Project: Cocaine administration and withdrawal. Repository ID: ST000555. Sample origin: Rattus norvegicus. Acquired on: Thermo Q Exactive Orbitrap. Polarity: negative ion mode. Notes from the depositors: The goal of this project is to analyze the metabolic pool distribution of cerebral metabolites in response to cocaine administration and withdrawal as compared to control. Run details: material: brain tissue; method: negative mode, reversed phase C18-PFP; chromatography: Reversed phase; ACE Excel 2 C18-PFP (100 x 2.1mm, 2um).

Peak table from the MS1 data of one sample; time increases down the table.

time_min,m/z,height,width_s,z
2.97,382.0,1.9e4,3,1
2.97,911.0,1.1e4,3,1
2.97,384.0,1.0e4,4,1
2.97,769.1,6.6e3,8,-
2.97,460.0,6.0e3,3,-
2.97,756.1,5.8e3,5,-
2.97,788.0,5.4e3,5,-
2.97,764.9,1.2e4,3,1
2.97,766.9,1.0e4,2,1
2.97,458.0,9.2e3,5,-
2.97,442.2,7.5e3,3,1
2.97,604.1,7.4e3,3,-
2.97,602.0,7.0e3,2,-
2.97,834.5,5.5e3,3,-
2.98,764.6,1.0e4,3,-
2.98,603.1,8.1e3,3,-
2.98,302.2,5.9e3,2,-
2.98,400.2,5.3e3,4,-
2.98,480.1,5.0e3,4,-
2.99,789.1,6.6e3,6,-
2.99,465.8,5.5e3,3,-
3.00,737.9,3.3e4,2,1
3.00,735.3,1.2e4,4,-
3.00,642.4,1.1e4,2,1
3.00,760.3,1.0e4,4,1
3.00,758.3,7.9e3,3,-
3.00,759.3,1.3e4,3,-
3.00,848.8,6.7e3,2,1
3.01,287.1,2.1e4,2,-
3.01,271.2,2.0e4,2,-
3.01,753.9,1.7e4,3,1
3.01,241.2,1.1e4,4,-
3.01,770.4,8.6e3,2,1
3.01,574.1,7.6e3,4,1
3.01,242.2,6.9e3,2,-
3.01,411.2,6.9e3,4,1
3.02,528.2,4.2e4,2,1
3.02,773.1,3.5e4,2,1
3.02,377.2,2.0e4,2,1
3.02,726.0,1.4e4,3,1
3.02,795.1,8.0e3,2,1
3.02,849.2,7.2e3,2,1
3.02,904.9,5.4e3,5,-
3.02,438.2,5.3e3,3,-
3.02,872.4,5.2e3,2,-
3.03,397.1,2.4e4,3,1
3.03,471.2,1.7e4,3,1
3.03,350.1,1.2e4,3,1
3.03,820.5,1.2e4,3,1
3.03,609.3,5.9e3,2,1
3.03,656.4,5.5e3,4,1
3.03,846.7,5.5e3,4,-
3.04,465.2,1.1e4,2,1
3.04,338.3,7.4e3,2,-
3.05,253.1,1.3e4,2,-
3.05,991.2,1.5e4,5,-
3.05,504.2,6.5e3,2,1
3.05,660.6,5.0e3,6,-
3.06,507.3,8.4e3,2,-
3.07,373.1,2.6e4,2,1
3.07,880.0,1.8e4,3,-
3.07,880.8,1.7e4,3,-
3.07,241.1,1.2e4,2,-
3.07,891.2,7.4e3,4,-
3.07,372.5,6.2e3,4,-
3.07,314.3,6.1e3,2,-
3.07,395.0,5.6e3,2,-
3.08,283.1,3.6e4,2,1
3.08,880.2,2.8e4,4,-
3.08,970.7,2.3e4,2,1
3.08,471.3,1.6e4,2,-
3.08,969.9,7.6e3,5,-
3.08,992.2,7.0e3,5,-
3.08,305.1,5.8e3,3,-
3.09,531.1,6.7e3,2,1
3.09,224.1,5.7e3,3,-
3.09,207.0,5.2e3,2,-
3.10,145.0,6.4e3,7,-
3.11,803.1,7.1e3,2,1
3.13,677.4,5.4e3,2,-
3.13,914.0,5.3e3,4,-
3.13,228.0,3.9e4,2,-
3.13,792.0,1.6e4,2,-
3.13,470.7,9.5e3,3,-
3.13,564.3,6.0e3,3,-
3.13,340.0,5.5e3,3,-
3.14,756.0,2.6e4,3,1
3.14,619.4,2.4e4,3,-
3.14,484.2,2.1e4,3,-
3.14,773.8,1.7e4,3,1
3.14,229.1,1.3e4,4,1
3.14,631.0,1.0e4,3,1
3.14,322.1,9.3e3,3,-
3.14,794.0,8.9e3,4,-
3.14,789.9,6.9e3,2,1
3.14,630.2,6.5e3,3,-
3.14,627.9,5.7e3,3,-
3.14,846.9,5.1e3,3,1
3.15,507.0,4.2e4,3,1
3.15,511.0,3.8e4,3,1
